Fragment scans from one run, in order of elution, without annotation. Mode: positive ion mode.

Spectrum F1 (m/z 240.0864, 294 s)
mz        Int.
-------------------
60.0455   93
89.0605   67
103.0397  93
119.0498  46
121.0290  35
133.0866  32
147.0448  61
147.0657  36
154.0506  42
165.0553  220
192.0667  30
204.0664  68
222.0767  508
223.0795  37
223.1177  25
240.0872  999

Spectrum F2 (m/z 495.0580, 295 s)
mz        Int.
-------------------
113.0353  985
223.9781  60
241.9882  78
245.0775  211
250.9886  999

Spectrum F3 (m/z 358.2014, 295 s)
mz        Int.
-------------------
135.0813  55
161.0967  139
191.1073  999
192.1105  48
358.2022  498

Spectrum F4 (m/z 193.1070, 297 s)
mz        Int.
-------------------
59.0503   999
117.0553  402
174.1497  44

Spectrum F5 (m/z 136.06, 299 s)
mz        Int.
-------------------
91.0551   20
94.0409   16
110.0353  20
119.0357  23
136.0623  999

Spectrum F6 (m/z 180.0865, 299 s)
mz        Int.
-------------------
60.0455   248
84.0453   57
88.0402   108
102.0557  385
103.0398  54
120.0661  999
126.0554  42
148.0609  68
162.0766  196
180.0872  766

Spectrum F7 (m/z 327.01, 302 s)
mz        Int.
-------------------
98.9850   999
116.0713  70
152.0573  46
173.0603  56
174.9928  567
185.1659  44
194.0281  101
213.1601  42
240.0329  48
251.0007  237

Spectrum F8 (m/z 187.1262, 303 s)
mz        Int.
-------------------
83.0865   96
88.0225   887
142.0687  51
169.0800  494
170.0822  96
187.1269  999

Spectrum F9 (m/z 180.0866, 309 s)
mz        Int.
-------------------
60.0455   249
84.0452   57
88.0402   97
102.0557  367
103.0397  47
120.0661  999
126.0556  47
148.0607  62
162.0766  169
180.0872  762

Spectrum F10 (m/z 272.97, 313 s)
mz        Int.
-------------------
72.0818   71
136.0626  140
137.0463  999
225.0877  413
231.1716  65
272.9713  289

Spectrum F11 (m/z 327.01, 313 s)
mz        Int.
-------------------
98.9850   999
116.0712  107
174.9928  520
185.1654  49
194.0280  58
251.0010  204

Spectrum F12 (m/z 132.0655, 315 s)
mz        Int.
-------------------
60.0455   999
68.0506   45
72.0454   65
73.0295   145
85.0293   41
86.0610   51
114.0557  94
132.0661  374

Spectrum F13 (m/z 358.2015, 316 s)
mz        Int.
-------------------
161.0966  109
191.1073  999
192.1104  49
200.1404  104
228.1360  79
358.2024  449

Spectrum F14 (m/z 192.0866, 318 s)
mz        Int.
-------------------
59.0503   755
85.0294   313
86.0610   721
97.0294   166
100.0764  103
117.0555  267
127.0395  343
128.0712  282
132.0663  238
145.0500  268
146.0817  999
149.0714  105
163.0603  44
174.0784  382
174.1495  76
192.0877  421

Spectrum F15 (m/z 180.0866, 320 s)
mz        Int.
-------------------
60.0455   238
84.0453   56
88.0403   111
102.0558  391
103.0399  51
120.0662  999
148.0610  57
162.0767  187
180.0873  766

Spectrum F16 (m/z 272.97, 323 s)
mz        Int.
-------------------
60.0905   35
72.0819   176
82.0279   35
85.0661   35
180.0659  73
225.0878  608
231.1714  168
255.0791  45
272.9708  999

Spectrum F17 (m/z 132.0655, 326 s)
mz        Int.
-------------------
60.0455   999
68.0506   45
72.0454   62
73.0295   149
85.0294   42
86.0610   51
114.0557  94
132.0662  386

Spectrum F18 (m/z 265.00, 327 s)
mz        Int.
-------------------
72.0819   186
223.9778  460
241.9884  999
256.0041  337

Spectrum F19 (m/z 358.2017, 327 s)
mz        Int.
-------------------
161.0968  135
191.1074  999
192.1111  73
200.1404  76
228.1354  43
330.9229  68
358.2032  415

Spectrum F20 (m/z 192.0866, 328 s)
mz        Int.
-------------------
59.0503   194
85.0294   244
86.0610   723
97.0293   112
100.0764  79
107.9676  42
114.0556  72
127.0397  208
128.0712  301
132.0661  213
145.0502  180
146.0817  999
147.0851  45
156.0664  85
163.0599  40
174.0768  210
192.0878  339

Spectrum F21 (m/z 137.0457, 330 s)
mz        Int.
-------------------
81.0710   6
91.0552   13
95.0866   6
110.0355  7
119.0361  14
120.0449  5
137.0464  999

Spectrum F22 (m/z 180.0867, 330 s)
mz        Int.
-------------------
60.0455   244
84.0453   45
88.0402   102
102.0558  387
103.0398  46
120.0662  999
126.0554  45
148.0611  68
162.0767  172
180.0874  728

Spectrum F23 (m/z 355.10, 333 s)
mz        Int.
-------------------
85.0294   45
130.0506  45
193.0504  999
194.0537  57
330.9214  138
332.9195  300

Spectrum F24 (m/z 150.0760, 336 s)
mz        Int.
-------------------
57.0346   77
60.0455   384
61.0295   59
69.0345   107
72.0455   150
73.0295   606
85.0293   151
89.0606   118
96.0452   149
97.0293   81
114.0558  71
115.0398  181
121.0291  125
132.0661  999
133.0503  233
150.0765  229

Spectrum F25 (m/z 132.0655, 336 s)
mz        Int.
-------------------
60.0455   999
68.0506   51
72.0455   70
73.0295   139
85.0294   43
86.0610   51
114.0558  96
132.0661  390

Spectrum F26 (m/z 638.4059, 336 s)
mz        Int.
-------------------
134.0606  649
152.0711  849
638.4070  999

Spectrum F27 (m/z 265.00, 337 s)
mz        Int.
-------------------
223.9776  505
241.9883  999
256.0041  333

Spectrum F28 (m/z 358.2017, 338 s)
mz        Int.
-------------------
135.0811  42
161.0966  133
191.1073  999
192.1105  63
200.1400  40
358.2040  452

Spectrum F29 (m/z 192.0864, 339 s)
mz        Int.
-------------------
59.0502   68
85.0294   119
86.0609   702
97.0294   71
100.0764  82
107.9675  97
114.0556  69
127.0396  101
128.0712  285
132.0660  235
145.0500  93
146.0817  999
147.0853  49
156.0661  65
174.0769  186
192.0873  301

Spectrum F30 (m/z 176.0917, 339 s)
mz        Int.
-------------------
84.0453   71
87.0450   606
90.0559   155
98.0609   999
116.0714  88
126.0556  502
145.0290  76
149.0240  325
158.0818  184
176.0929  312

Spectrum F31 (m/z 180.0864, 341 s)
mz        Int.
-------------------
60.0455   238
84.0452   50
88.0402   110
102.0557  380
103.0398  48
120.0661  999
134.0968  44
148.0608  58
162.0765  178
180.0873  730

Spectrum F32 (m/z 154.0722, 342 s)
mz        Int.
-------------------
58.0663   26
59.0741   29
95.0612   150
126.0780  610
136.0623  199
154.0729  999

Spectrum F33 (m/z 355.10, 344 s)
mz        Int.
-------------------
85.0293   41
130.0504  58
193.0502  999
194.0537  49
323.9188  56
330.9211  200
332.9193  415

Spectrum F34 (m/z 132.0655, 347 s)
mz        Int.
-------------------
60.0455   999
72.0454   75
73.0294   141
85.0294   51
86.0609   52
114.0556  101
132.0661  371

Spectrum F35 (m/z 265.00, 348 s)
mz        Int.
-------------------
223.9776  633
241.9883  999
256.0040  342

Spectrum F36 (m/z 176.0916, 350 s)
mz        Int.
-------------------
87.0450   588
90.0558   184
98.0608   999
116.0713  89
126.0555  474
149.0240  105
158.0818  143
176.0927  324

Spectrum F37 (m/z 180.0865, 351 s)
mz        Int.
-------------------
60.0455   225
84.0453   43
85.0294   44
88.0402   101
102.0557  371
103.0397  68
107.0499  115
120.0662  999
126.0556  46
148.0401  77
148.0607  64
162.0766  171
180.0873  753

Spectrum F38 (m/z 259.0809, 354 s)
mz        Int.
-------------------
69.0346   371
85.0293   80
97.0292   999
127.0396  145
145.0501  56
216.0874  74

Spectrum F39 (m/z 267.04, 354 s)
mz        Int.
-------------------
120.0814  765
134.0608  46
136.0398  59
136.0622  103
164.0170  999
210.0226  539
221.0386  313
223.9774  86
241.9884  104
249.0339  42
249.1239  65
250.9886  743

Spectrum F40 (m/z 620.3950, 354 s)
mz        Int.
-------------------
134.0605  796
152.0711  999
153.0746  40
205.1596  53
620.3963  953

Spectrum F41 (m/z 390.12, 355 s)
mz        Int.
-------------------
71.0865   48
105.0342  453
136.0398  288
141.1139  999
149.0239  220
167.0344  77
237.0763  43
240.0663  88
268.0823  691
269.0857  51
372.1097  46
390.1181  103

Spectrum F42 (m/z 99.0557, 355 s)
mz        Int.
-------------------
57.0459   191
58.0300   12
81.0458   25
82.0535   211
83.0865   18
99.0561   999

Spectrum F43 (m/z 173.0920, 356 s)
mz        Int.
-------------------
57.0346   30
84.0453   315
85.0294   49
96.0452   38
98.0611   22
101.0718  25
110.0606  29
114.0556  41
114.0667  26
115.0396  35
126.0556  35
132.0660  27
137.0714  151
138.0555  33
145.0729  22
155.0819  37
156.0661  430
173.0928  999

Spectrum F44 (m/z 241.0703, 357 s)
mz        Int.
-------------------
60.0455   136
69.0346   797
73.0294   108
81.0344   112
85.0293   74
91.0551   92
97.0292   999
99.0447   77
109.0293  88
115.0399  52
123.0446  45
127.0396  198
145.0500  53
213.9932  46
241.0710  263

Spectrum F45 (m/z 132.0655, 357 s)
mz        Int.
-------------------
60.0455   999
68.0506   49
72.0455   82
73.0294   151
85.0293   54
86.0610   52
114.0556  98
132.0661  375

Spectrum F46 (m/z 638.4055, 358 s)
mz        Int.
-------------------
134.0606  749
152.0712  993
153.0747  45
638.4071  999

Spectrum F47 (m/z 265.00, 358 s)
mz        Int.
-------------------
185.1735  50
223.9775  454
241.9883  999
256.0039  328

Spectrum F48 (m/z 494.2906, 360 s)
mz        Int.
-------------------
134.0606  776
152.0711  999
353.9366  45
494.2922  844

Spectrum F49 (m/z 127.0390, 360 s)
mz        Int.
-------------------
53.0397   176
55.0189   121
57.0345   58
69.0345   759
71.0501   161
81.0345   999
81.0707   51
82.0376   45
83.0136   96
85.0293   104
97.0292   869
98.0596   78
99.0449   246
109.0291  560
109.0764  95
109.1018  64
127.0398  423

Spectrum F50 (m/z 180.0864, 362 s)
mz        Int.
-------------------
60.0455   256
84.0453   51
85.0295   45
88.0402   101
102.0557  396
103.0398  64
107.0499  42
120.0662  999
126.0555  44
148.0397  63
148.0605  54
162.0766  176
180.0873  744

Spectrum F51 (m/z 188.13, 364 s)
mz        Int.
-------------------
88.0224   77
112.0763  115
116.0461  151
130.0868  999
188.1289  134

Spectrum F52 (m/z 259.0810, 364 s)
mz        Int.
-------------------
69.0345   353
85.0293   81
97.0292   999
127.0395  157
145.0500  61
193.0503  43

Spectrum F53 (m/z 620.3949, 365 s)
mz        Int.
-------------------
134.0605  817
152.0711  978
205.1593  48
620.3964  999

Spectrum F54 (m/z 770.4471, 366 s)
mz        Int.
-------------------
134.0605  826
152.0711  999
770.4498  690

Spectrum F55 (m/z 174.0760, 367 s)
mz        Int.
-------------------
57.0346   72
61.0295   74
84.0453   999
85.0293   174
91.0399   90
96.0452   69
114.0555  61
115.0397  117
137.0713  62
156.0660  296
174.0767  790

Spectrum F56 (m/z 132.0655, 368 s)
mz        Int.
-------------------
55.0190   41
57.0346   69
60.0455   999
68.0505   50
69.0346   41
72.0454   64
73.0294   192
85.0293   58
86.0609   55
114.0557  97
132.0661  385

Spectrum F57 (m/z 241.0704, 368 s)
mz        Int.
-------------------
60.0455   216
69.0345   761
73.0294   97
81.0344   124
85.0293   81
97.0292   999
99.0448   79
109.0291  98
115.0397  51
123.0447  52
127.0395  210
145.0501  48
193.0497  48
241.0712  269

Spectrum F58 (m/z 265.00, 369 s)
mz        Int.
-------------------
116.0715  68
117.0747  42
120.0817  43
184.1705  51
185.1739  87
223.9777  478
241.9883  999
256.0042  339

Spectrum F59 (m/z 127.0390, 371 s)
mz        Int.
-------------------
53.0397   186
55.0189   133
69.0346   677
71.0502   189
81.0345   999
81.0709   46
83.0137   92
85.0292   76
85.0518   129
97.0293   826
98.0596   44
99.0449   221
109.0292  555
109.0768  185
110.0328  48
127.0397  429

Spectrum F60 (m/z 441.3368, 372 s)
mz        Int.
-------------------
95.0864   45
119.0863  53
147.1175  46
173.1332  83
175.1487  78
185.1331  80
187.1487  109
199.1487  157
201.1645  53
203.1438  186
205.1594  163
223.1700  156
253.1964  58
405.3163  118
423.3272  997
424.3303  159
441.3379  999

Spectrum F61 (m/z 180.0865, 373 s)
mz        Int.
-------------------
55.0190   41
60.0455   251
84.0454   57
85.0292   41
88.0402   99
102.0558  333
103.0398  101
120.0662  999
147.0446  49
148.0608  70
162.0767  166
180.0874  769

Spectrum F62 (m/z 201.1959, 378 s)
mz        Int.
-------------------
57.0710   63
62.0611   46
71.0614   106
71.0865   104
72.0455   30
114.0554  23
123.1174  26
130.1595  311
131.1626  16
138.1219  29
172.1701  115
183.1864  36
184.1702  391
185.1737  31
201.1967  999

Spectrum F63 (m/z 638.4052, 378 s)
mz        Int.
-------------------
134.0605  728
152.0711  961
153.0745  40
638.4069  999

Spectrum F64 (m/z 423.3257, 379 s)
mz        Int.
-------------------
95.0863   30
119.0860  32
145.1018  24
147.1173  69
149.1331  34
173.1331  37
175.1486  57
177.1641  29
185.1330  60
187.1490  45
199.1487  68
201.1644  37
203.1439  108
205.1594  146
347.2733  23
405.3166  460
406.3198  78
423.3270  999

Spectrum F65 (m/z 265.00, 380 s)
mz        Int.
-------------------
223.9775  519
241.9881  999
256.0038  338

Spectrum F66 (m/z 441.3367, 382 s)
mz        Int.
-------------------
95.0863   48
119.0860  61
133.1019  42
173.1330  70
175.1488  101
185.1331  89
187.1487  104
199.1488  177
201.1643  56
203.1438  209
205.1594  153
223.1700  174
253.1959  54
277.0654  45
405.3167  103
423.3273  999
424.3305  160
441.3379  973

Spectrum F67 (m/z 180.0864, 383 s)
mz        Int.
-------------------
55.0190   95
60.0455   249
84.0454   60
88.0402   78
102.0557  366
103.0398  552
104.0431  69
119.0497  72
120.0662  999
126.0555  51
147.0446  162
148.0609  70
162.0767  156
180.0873  767

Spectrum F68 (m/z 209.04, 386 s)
mz        Int.
-------------------
191.0345  999
192.0380  64

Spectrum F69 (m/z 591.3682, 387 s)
mz        Int.
-------------------
105.0342  105
187.1487  115
199.1485  88
203.1440  111
205.1594  202
223.1699  162
227.1437  190
231.1391  78
231.1747  84
315.2329  79
405.3167  79
423.3275  277
433.3123  110
441.3381  290
451.3225  247
469.3330  451
573.3597  86
591.3699  999

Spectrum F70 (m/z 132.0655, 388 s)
mz        Int.
-------------------
60.0455   999
68.0504   46
72.0454   73
73.0294   147
85.0292   49
86.0610   49
114.0556  92
132.0660  375

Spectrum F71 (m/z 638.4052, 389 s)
mz        Int.
-------------------
134.0605  666
152.0711  900
638.4069  999

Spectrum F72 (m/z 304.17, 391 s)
mz        Int.
-------------------
72.0818   510
111.1175  46
113.0602  43
134.0605  151
187.1447  237
188.0712  344
205.0977  999
206.1010  70
215.1397  159
304.1662  646

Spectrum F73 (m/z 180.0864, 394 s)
mz        Int.
-------------------
55.0190   55
60.0455   239
84.0453   44
88.0403   91
102.0558  359
103.0398  667
104.0432  64
119.0496  46
120.0662  999
147.0445  86
148.0608  64
162.0766  171
180.0874  764

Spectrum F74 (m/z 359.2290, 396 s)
mz        Int.
-------------------
72.0817   130
86.0973   369
118.0870  73
130.0505  157
133.0614  73
147.0769  999
171.1132  42
175.1085  54
185.1655  204
189.1241  80
191.1071  193
192.1105  50
213.1607  124
228.1348  74
246.1455  125
260.1612  86
341.2192  87
359.2318  248

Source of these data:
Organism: Avena barbata
Instrument: Q Exactive
Study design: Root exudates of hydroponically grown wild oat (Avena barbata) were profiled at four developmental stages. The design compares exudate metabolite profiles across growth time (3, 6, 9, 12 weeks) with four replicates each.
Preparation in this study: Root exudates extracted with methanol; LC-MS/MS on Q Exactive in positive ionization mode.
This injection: extract: methanol; material: root exudate; setting: hydroponic culture; time: 6 weeks; method: positive mode, MS/MS, Q Exactive
Study: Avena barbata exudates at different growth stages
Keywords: Plant exudates, LCMS, Avena
Accession: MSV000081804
